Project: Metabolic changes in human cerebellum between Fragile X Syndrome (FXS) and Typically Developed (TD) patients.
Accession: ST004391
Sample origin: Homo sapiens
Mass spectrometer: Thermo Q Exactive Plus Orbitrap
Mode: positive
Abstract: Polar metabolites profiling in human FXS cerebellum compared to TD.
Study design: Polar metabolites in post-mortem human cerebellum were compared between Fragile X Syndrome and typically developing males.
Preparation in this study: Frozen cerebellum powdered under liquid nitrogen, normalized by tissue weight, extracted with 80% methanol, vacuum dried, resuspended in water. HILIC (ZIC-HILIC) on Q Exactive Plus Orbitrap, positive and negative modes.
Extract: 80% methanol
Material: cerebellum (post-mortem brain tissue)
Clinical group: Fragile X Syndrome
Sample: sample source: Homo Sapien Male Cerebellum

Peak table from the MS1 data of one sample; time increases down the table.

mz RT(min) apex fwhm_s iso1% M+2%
270.148 9.64 2.4e4 32 - -
155.997 9.64 2.4e4 7 - -
230.102 9.64 2.4e4 9 - -
140.107 9.64 2.3e4 38 - -
306.005 9.67 8.1e4 13 - -
221.077 9.67 6.2e4 12 - -
276.983 9.67 5.9e4 17 - -
209.059 9.67 4.5e4 15 - -
126.091 9.67 3.9e4 22 - -
182.165 9.67 3.3e4 58 - -
149.060 9.67 2.8e4 25 - -
357.055 9.69 1.4e5 10 - -
232.140 9.69 1.3e5 18 - -
104.102 9.69 1.1e5 7 - -
164.128 9.69 5.7e4 124 - -
271.105 9.69 3.5e4 13 - -
610.183 9.69 3.4e4 10 - -
379.037 9.69 3.1e4 6 - -
236.073 9.69 3.0e4 22 - -
168.102 9.69 2.5e4 18 - -
219.185 9.69 2.4e4 9 - -
290.146 9.72 2.3e5 9 - -
204.134 9.72 7.4e4 9 - -
380.131 9.72 5.8e4 13 - -
248.088 9.72 5.0e4 10 - -
219.027 9.72 3.6e4 16 - -
98.072 9.72 3.6e4 61 - -
157.080 9.72 3.6e4 13 - -
358.944 9.72 3.2e4 12 - -
228.123 9.72 3.1e4 15 - -
337.880 9.72 2.7e4 29 - -
156.158 9.72 2.6e4 19 - -
278.017 9.74 1.5e5 13 - -
144.102 9.74 1.3e5 9 - -
320.021 9.74 1.2e5 12 - -
334.967 9.74 1.0e5 15 - -
280.012 9.74 6.9e4 16 - -
262.139 9.74 6.8e4 12 - -
244.066 9.74 5.4e4 13 - -
322.016 9.74 4.6e4 13 - -
124.112 9.74 3.1e4 51 - -
188.092 9.74 2.7e4 76 - -
168.123 9.74 2.4e4 31 - -
333.169 9.76 2.2e5 15 - -
203.053 9.76 2.0e5 12 - -
278.994 9.76 1.7e5 12 - -
444.200 9.76 6.0e4 6 - -
184.181 9.76 5.9e4 13 - -
336.962 9.76 5.5e4 10 - -
304.161 9.76 5.1e4 23 - -
376.971 9.76 4.9e4 10 - -
171.116 9.76 3.1e4 12 - -
83.050 9.76 2.8e4 10 - -
183.102 9.76 2.7e4 48 - -
368.425 9.76 2.5e4 48 - -
144.982 9.79 2.1e5 347 - -
223.075 9.79 1.8e5 13 - -
84.045 9.79 1.1e5 15 - -
216.087 9.79 1.0e5 10 - -
335.931 9.79 7.4e4 22 - -
245.057 9.79 4.3e4 12 - -
148.080 9.79 4.0e4 12 - -
91.095 9.79 2.8e4 55 - -
212.110 9.79 2.5e4 25 - -
230.175 9.79 2.4e4 23 - -
280.990 9.81 8.9e4 12 - -
212.106 9.81 7.4e4 115 - -
432.943 9.81 7.1e4 12 - -
375.993 9.81 6.0e4 12 - -
283.019 9.81 4.4e4 19 - -
414.863 9.81 4.3e4 19 - -
102.055 9.81 3.2e4 12 - -
285.200 9.81 3.1e4 15 - -
301.017 9.81 3.0e4 12 - -
84.064 9.81 2.6e4 13 - -
187.108 9.81 2.3e4 9 - -
139.050 9.84 5.1e4 114 - -
112.018 9.84 4.9e4 80 - -
454.926 9.84 4.8e4 10 - -
214.180 9.84 3.9e4 58 - -
420.331 9.84 3.7e4 25 - -
164.092 9.84 3.0e4 47 - -
306.095 9.84 2.6e4 13 - -
261.037 9.84 2.5e4 23 - -
158.922 9.86 7.6e4 36 - -
212.085 9.86 7.1e4 195 - -
356.949 9.86 5.8e4 16 - -
200.128 9.86 3.5e4 72 - -
240.925 9.86 3.4e4 26 - -
105.045 9.86 3.4e4 159 - -
114.105 9.86 3.0e4 47 - -
260.197 9.88 2.0e5 13 - -
104.121 9.88 8.5e4 12 - -
324.059 9.88 4.7e4 9 - -
294.905 9.88 4.1e4 17 - -
171.100 9.88 4.1e4 13 - -
413.866 9.88 3.8e4 23 - -
536.165 9.88 3.2e4 26 - -
258.279 9.88 3.1e4 124 - -
163.054 9.88 3.0e4 16 - -
